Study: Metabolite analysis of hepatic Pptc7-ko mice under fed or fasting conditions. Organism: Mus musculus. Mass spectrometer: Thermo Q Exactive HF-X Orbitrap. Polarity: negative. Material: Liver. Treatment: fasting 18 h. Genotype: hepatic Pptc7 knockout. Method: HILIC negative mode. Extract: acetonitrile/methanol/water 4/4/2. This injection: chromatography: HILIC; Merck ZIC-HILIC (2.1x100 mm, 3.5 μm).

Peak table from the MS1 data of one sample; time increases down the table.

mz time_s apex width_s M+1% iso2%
486.8768 96 2.1e6 5 - -
417.8734 96 2.1e6 5 - -
583.2677 96 1.7e6 5 28 -
502.8510 96 1.6e6 6 - -
332.8953 96 1.4e6 5 - -
571.8545 96 1.2e6 5 - -
599.2638 96 1.1e6 7 31 -
587.8284 96 8.9e5 5 - -
294.9855 96 8.9e5 6 - -
147.9622 96 7.4e5 14 - -
433.8472 96 6.9e5 5 - -
668.2454 96 6.5e5 4 30 -
392.1865 96 5.9e5 6 22 -
212.9086 96 5.6e5 6 - -
518.8254 96 5.6e5 5 - -
124.9832 97 1.1e6 5 - -
243.8993 97 8.4e5 7 - -
198.9039 97 5.6e5 8 - -
279.1021 99 5.5e5 15 - -
151.0063 100 6.2e5 11 - -
263.0442 100 5.6e5 5 - -
227.9971 102 1.5e6 5 - -
594.2726 102 6.0e5 14 - -
225.9670 102 8.6e5 9 - -
119.9752 104 4.9e6 115 - -
377.0914 104 4.4e6 18 17 4
205.0350 104 1.5e6 45 - -
142.9636 104 6.5e5 5 - -
254.1010 104 1.0e6 20 - -
214.1446 104 8.2e5 7 - -
411.1935 104 5.6e5 29 - -
337.0390 108 2.2e6 7 - -
503.2657 108 1.1e6 15 - -
157.9621 108 9.0e5 5 - -
106.9799 109 4.4e6 9 - -
114.9354 110 2.3e6 49 - -
80.9642 110 8.9e5 7 - -
241.9409 110 6.7e5 5 - -
72.9921 110 1.7e6 11 - -
516.2881 111 2.4e6 5 - -
116.9336 112 1.1e6 49 - -
100.0031 113 5.7e5 12 - -
209.0452 113 5.5e5 37 - -
133.0498 113 5.5e5 14 - -
102.0268 113 1.1e6 14 - -
596.2885 114 2.0e6 16 31 -
455.2656 114 1.3e6 9 30 -
457.2812 114 1.2e6 15 35 -
599.3208 114 1.1e6 32 - -
517.2842 114 1.0e6 15 - -
528.2642 114 7.1e5 13 - -
368.1212 114 6.1e5 12 - -
516.2881 115 3.1e6 4 - -
142.9978 115 2.4e6 19 - -
188.0712 115 5.5e5 4 - -
99.0078 116 3.0e6 22 - -
145.0499 116 1.2e6 5 - -
143.0706 116 5.8e5 6 - -
351.2181 117 4.4e6 7 - -
244.1376 117 2.3e6 16 - -
159.1020 117 1.6e6 8 - -
91.0292 117 9.7e5 14 - -
211.0473 117 8.4e5 11 - -
167.0820 117 6.8e5 14 - -
447.2059 117 6.8e5 9 - -
151.0393 117 7.7e5 14 - -
180.0330 118 4.4e6 11 - -
124.0065 118 3.0e6 8 - -
155.0455 118 1.7e6 15 - -
352.2214 118 1.1e6 7 - -
165.0551 118 1.1e6 14 - -
203.0193 120 7.3e5 12 - -
212.0396 120 5.9e5 11 - -
385.2235 121 6.8e5 11 - -
197.0424 122 1.9e6 21 - -
137.9858 122 1.9e6 24 - -
151.0605 122 1.8e6 14 - -
117.1360 122 1.2e6 5 - -
254.1762 122 9.0e5 16 - -
75.0078 124 2.4e6 9 - -
103.0028 124 1.6e6 8 - -
171.1020 124 7.6e5 22 - -
349.2021 125 3.4e6 9 24 -
345.1707 125 7.9e5 8 25 -
199.0583 125 1.5e6 28 - -
384.1527 127 3.0e6 13 18 -
291.0211 127 1.4e6 13 - -
117.0775 127 7.2e5 18 - -
129.0549 127 2.7e6 19 - -
116.9724 127 1.5e6 12 - -
117.1359 127 1.5e6 9 - -
202.0329 127 1.2e6 33 - -
117.0788 127 6.7e5 14 - -
256.1918 128 1.4e6 14 - -
91.0292 128 9.3e5 21 - -
885.5509 129 2.2e6 24 52 -
405.2649 129 7.6e5 7 - -
149.0269 130 8.1e5 15 - -
71.0492 130 1.0e6 21 - -
134.8938 130 6.7e5 10 - -
117.9278 131 1.6e6 29 - -
114.9332 131 8.4e5 21 - -
226.1447 132 1.5e6 15 - -
228.1604 132 1.8e6 12 20 -
87.0078 132 1.6e6 28 - -
516.2824 132 1.3e6 4 - -
281.0892 132 8.7e5 6 - -
790.5399 132 7.5e5 10 - -
363.2185 132 7.4e5 11 - -
407.2806 132 5.4e5 13 - -
393.2649 132 5.4e5 6 - -
84.9502 133 3.8e6 13 - -
379.2128 133 2.1e6 13 - -
362.2056 133 1.5e6 9 - -
130.9564 133 9.0e5 18 - -
188.9857 133 5.9e5 11 - -
166.0537 133 5.7e5 36 - -
242.1397 133 1.2e6 12 - -
156.9435 133 6.7e5 23 - -
115.0755 133 5.8e5 12 - -
76.9690 133 5.5e5 40 - -
94.9797 134 4.4e6 47 - -
148.0607 134 1.4e6 14 - -
145.0134 134 1.3e6 29 - -
157.0862 134 9.6e5 16 - -
139.0062 134 9.3e5 6 - -
508.8133 134 7.6e5 6 - -
250.9865 134 5.5e5 9 - -
196.9021 134 5.5e5 17 - -
315.1747 134 4.9e6 10 18 -
173.0085 134 3.2e6 46 - -
206.0819 134 3.2e6 10 13 -
222.0262 134 3.0e6 11 - -
111.0079 134 1.8e6 25 - -
137.0348 134 1.6e6 14 - -
470.8283 134 1.2e6 14 - -
530.2799 134 1.2e6 14 - -
313.8980 134 1.0e6 11 - -
129.0913 134 9.4e5 6 - -
227.2016 134 8.4e5 9 - -
434.8068 134 7.1e5 21 - -
251.0785 134 7.0e5 20 - -
214.9137 134 7.0e5 17 - -
788.5242 134 6.0e5 10 57 -
158.0815 135 4.3e6 16 9 -
326.0564 135 3.9e6 9 12 -
142.9978 135 3.5e6 19 8 -
129.0184 135 3.4e6 10 - -
430.8356 135 2.2e6 9 36 22
294.9424 135 2.2e6 10 - -
281.2486 135 2.1e6 36 - -
186.1130 135 2.1e6 6 - -
170.0816 135 1.9e6 10 - -
101.0599 135 1.8e6 7 - -
201.1128 135 1.8e6 5 - -
274.8801 135 1.7e6 11 - -
128.0167 135 1.7e6 16 - -
199.1699 135 1.5e6 10 - -
130.0865 135 1.5e6 17 - -
379.2521 135 1.5e6 7 25 -
71.0128 135 1.3e6 18 - -
157.1227 135 1.3e6 7 - -
439.1947 135 1.3e6 9 - -
227.0227 135 1.2e6 7 - -
232.6944 135 1.2e6 12 - -
216.1238 135 1.1e6 12 - -
208.0610 135 9.7e5 7 - -
143.1070 135 9.5e5 6 - -
192.0661 135 9.4e5 7 - -
74.0237 135 9.2e5 13 - -
174.9610 135 8.6e5 20 - -
233.1525 135 8.3e5 9 - -
365.2335 135 8.2e5 14 - -
198.1130 135 7.5e5 6 - -
171.1384 135 7.5e5 7 - -
714.5092 135 7.5e5 10 - -
431.2288 135 7.0e5 9 - -
301.1590 135 6.7e5 9 - -
85.0285 135 6.2e5 17 - -
377.1971 135 5.6e5 7 - -
429.1980 135 5.6e5 8 - -
174.9541 135 3.5e6 23 - -
293.9453 135 3.2e6 10 10 -
762.5089 135 2.7e6 15 46 29
112.9870 135 2.3e6 17 - -
572.8058 135 2.3e6 12 38 28
494.8284 135 2.1e6 29 36 25
352.8580 135 2.1e6 9 27 18
512.8387 135 2.0e6 23 33 -
111.0191 135 2.0e6 37 - -
766.5403 135 1.8e6 11 49 -
440.1060 135 1.8e6 15 20 -
275.9305 135 1.8e6 9 - -
125.0235 135 1.7e6 11 - -
541.9784 135 1.7e6 5 30 20
464.0001 135 1.6e6 7 - -
392.8510 135 1.6e6 19 - -
398.1319 135 1.6e6 9 18 -
522.3301 135 1.4e6 17 35 -
452.8176 135 1.3e6 22 39 27
